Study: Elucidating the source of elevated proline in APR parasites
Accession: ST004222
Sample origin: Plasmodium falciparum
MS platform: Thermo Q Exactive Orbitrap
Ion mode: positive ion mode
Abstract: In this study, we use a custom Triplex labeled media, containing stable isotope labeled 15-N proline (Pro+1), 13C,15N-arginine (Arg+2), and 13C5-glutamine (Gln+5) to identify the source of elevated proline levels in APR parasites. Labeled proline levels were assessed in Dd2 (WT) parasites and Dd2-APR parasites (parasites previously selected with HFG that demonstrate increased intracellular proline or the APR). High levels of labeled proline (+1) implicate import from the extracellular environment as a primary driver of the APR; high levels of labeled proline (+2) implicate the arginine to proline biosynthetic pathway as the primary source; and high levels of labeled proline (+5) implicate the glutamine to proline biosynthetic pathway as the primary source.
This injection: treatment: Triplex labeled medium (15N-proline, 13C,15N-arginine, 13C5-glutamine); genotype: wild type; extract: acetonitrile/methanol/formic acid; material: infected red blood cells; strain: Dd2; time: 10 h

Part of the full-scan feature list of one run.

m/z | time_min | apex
77.038 | 0.37 | 4.3e6
74.096 | 0.37 | 2.3e6
196.170 | 0.38 | 1.1e7
118.065 | 0.38 | 6.0e6
210.059 | 0.38 | 1.8e6
100.076 | 0.38 | 1.6e7
199.189 | 0.39 | 1.9e6
100.076 | 0.40 | 1.6e7
198.186 | 0.43 | 1.4e7
100.076 | 0.48 | 1.4e7
100.076 | 0.52 | 1.3e7
100.076 | 0.60 | 1.3e7
182.986 | 0.60 | 2.5e6
100.076 | 0.67 | 1.3e7
100.076 | 0.76 | 1.3e7
100.076 | 0.83 | 1.3e7
100.076 | 0.85 | 1.2e7
100.076 | 0.93 | 1.2e7
100.076 | 1.00 | 1.2e7
100.076 | 1.07 | 1.1e7
355.064 | 1.07 | 3.9e6
100.076 | 1.19 | 1.2e7
100.076 | 1.24 | 1.2e7
100.076 | 1.32 | 1.2e7
367.337 | 1.48 | 4.3e6
662.573 | 1.50 | 1.2e7
603.536 | 1.50 | 1.1e7
686.573 | 1.50 | 7.1e6
601.520 | 1.50 | 6.4e6
688.588 | 1.50 | 6.4e6
605.552 | 1.50 | 4.8e6
599.505 | 1.50 | 2.6e6
638.573 | 1.50 | 3.1e7
660.557 | 1.50 | 1.8e7
341.306 | 1.50 | 1.3e7
640.588 | 1.50 | 9.1e6
658.542 | 1.50 | 7.3e6
643.530 | 1.50 | 5.6e6
619.531 | 1.50 | 4.6e6
645.545 | 1.50 | 2.9e6
624.558 | 1.50 | 2.3e6
361.274 | 1.50 | 2.0e6
339.290 | 1.51 | 4.1e7
636.557 | 1.51 | 3.0e7
313.274 | 1.51 | 2.1e7
612.558 | 1.51 | 1.7e7
577.520 | 1.51 | 9.3e6
575.505 | 1.51 | 5.3e6
684.557 | 1.51 | 3.1e6
335.259 | 1.51 | 3.0e6
622.544 | 1.51 | 2.0e6
621.548 | 1.51 | 2.0e6
263.237 | 1.51 | 2.0e6
327.290 | 1.51 | 2.0e6
595.532 | 1.51 | 1.7e6
634.542 | 1.51 | 2.3e7
610.542 | 1.51 | 1.6e7
337.274 | 1.51 | 1.2e7
608.526 | 1.51 | 7.4e6
617.515 | 1.51 | 7.1e6
632.526 | 1.51 | 6.6e6
663.455 | 1.51 | 4.0e6
615.499 | 1.51 | 3.0e6
641.514 | 1.51 | 2.8e6
591.500 | 1.51 | 2.3e6
311.259 | 1.51 | 1.9e6
124.087 | 1.52 | 6.6e6
70.810 | 1.52 | 3.0e6
72.702 | 1.53 | 1.7e6
637.307 | 1.54 | 9.2e7
654.333 | 1.54 | 5.1e7
70.810 | 1.54 | 4.0e6
371.102 | 1.54 | 2.8e6
72.702 | 1.54 | 2.2e6
463.333 | 1.55 | 3.4e6
353.306 | 1.56 | 3.0e6
421.286 | 1.56 | 2.5e6
531.275 | 1.56 | 1.9e6
367.285 | 1.57 | 1.6e6
391.285 | 1.57 | 2.1e6
384.335 | 1.58 | 3.7e6
149.024 | 1.58 | 2.7e6
365.137 | 1.61 | 2.4e6
163.076 | 1.62 | 7.3e7
343.155 | 1.62 | 1.0e7
105.034 | 1.62 | 9.4e6
149.060 | 1.63 | 1.6e7
315.123 | 1.63 | 2.8e6
463.379 | 1.64 | 4.5e6
447.384 | 1.65 | 2.4e7
383.332 | 1.65 | 1.3e7
429.374 | 1.65 | 4.1e6
603.536 | 1.65 | 4.0e6
502.411 | 1.65 | 1.9e6
612.558 | 1.66 | 1.0e7
385.348 | 1.66 | 6.6e6
640.589 | 1.66 | 3.8e6
575.505 | 1.66 | 2.8e6
605.552 | 1.66 | 2.2e6
339.290 | 1.66 | 2.1e7
313.274 | 1.66 | 1.4e7
683.349 | 1.66 | 4.5e6
369.352 | 1.67 | 5.9e7
577.520 | 1.67 | 5.9e6
119.086 | 1.70 | 5.9e6
648.630 | 1.72 | 1.0e7
630.620 | 1.73 | 9.7e6
628.604 | 1.73 | 8.1e6
646.615 | 1.73 | 7.9e6
602.588 | 1.73 | 3.2e6
620.599 | 1.73 | 2.9e6
124.087 | 1.74 | 7.8e6
401.342 | 1.75 | 2.6e7
641.262 | 1.76 | 2.0e6
546.526 | 1.76 | 4.1e6
564.536 | 1.76 | 2.9e6
119.086 | 1.77 | 2.9e7
520.510 | 1.77 | 2.5e7
538.521 | 1.77 | 1.6e7
560.503 | 1.77 | 4.1e6
269.129 | 1.77 | 2.4e6
264.269 | 1.77 | 2.3e6
558.487 | 1.77 | 2.3e6
399.251 | 1.77 | 4.5e7
518.494 | 1.77 | 1.3e7
536.505 | 1.77 | 7.9e6
506.494 | 1.78 | 3.9e6
524.505 | 1.78 | 2.3e6
432.239 | 1.79 | 3.3e7
510.489 | 1.79 | 3.2e6
397.202 | 1.79 | 2.7e6
133.065 | 1.79 | 1.6e6
415.212 | 1.79 | 2.0e8
135.081 | 1.79 | 8.2e6
107.086 | 1.79 | 2.0e6
119.086 | 1.80 | 4.3e7
281.139 | 1.80 | 1.0e7
295.118 | 1.80 | 2.6e6
437.194 | 1.80 | 1.4e7
124.087 | 1.80 | 8.2e6
492.479 | 1.80 | 6.1e6
338.342 | 1.80 | 3.9e7
387.194 | 1.80 | 1.4e7
339.346 | 1.82 | 9.6e6
209.154 | 1.82 | 4.1e6
228.196 | 1.82 | 1.3e7
226.181 | 1.82 | 1.3e7
244.191 | 1.82 | 8.7e6
208.170 | 1.82 | 2.7e6
193.159 | 1.82 | 2.2e6
191.143 | 1.82 | 2.2e6
173.133 | 1.82 | 2.1e6
245.175 | 1.82 | 1.8e6
478.198 | 1.83 | 1.9e6
310.311 | 1.84 | 2.0e6
119.086 | 1.86 | 9.8e6
455.172 | 1.86 | 9.5e6
354.337 | 1.86 | 5.2e6
565.568 | 1.87 | 5.6e6
158.154 | 1.87 | 9.1e6
352.322 | 1.87 | 8.9e6
312.327 | 1.87 | 1.9e6
537.537 | 1.88 | 1.1e7
509.505 | 1.88 | 2.6e6
336.327 | 1.88 | 5.5e6
355.064 | 1.89 | 1.3e7
255.113 | 1.89 | 2.8e6
315.134 | 1.89 | 2.7e6
343.189 | 1.89 | 1.9e6
348.290 | 1.89 | 1.7e6
328.322 | 1.89 | 2.8e7
226.181 | 1.89 | 1.7e7
326.306 | 1.89 | 1.3e7
300.290 | 1.89 | 1.2e7
175.149 | 1.89 | 5.7e6
314.306 | 1.89 | 1.9e6
228.196 | 1.90 | 6.4e7
193.159 | 1.90 | 1.0e7
214.181 | 1.90 | 9.6e6
211.170 | 1.90 | 9.6e6
301.119 | 1.90 | 4.7e6
256.228 | 1.90 | 3.6e6
401.342 | 1.90 | 3.3e6
197.154 | 1.90 | 2.1e6
179.143 | 1.90 | 1.7e6
385.347 | 1.91 | 3.0e6
109.101 | 1.91 | 2.1e6
369.352 | 1.91 | 3.5e6
227.184 | 1.91 | 2.2e6
242.212 | 1.92 | 4.5e6
118.065 | 1.92 | 3.8e6
313.274 | 1.92 | 1.7e6
214.090 | 1.92 | 3.9e7
603.536 | 1.92 | 1.1e7
601.520 | 1.92 | 6.6e6
141.001 | 1.92 | 4.1e6
599.505 | 1.92 | 3.4e6
216.196 | 1.92 | 2.6e6
625.520 | 1.92 | 2.0e6
339.290 | 1.92 | 1.9e6
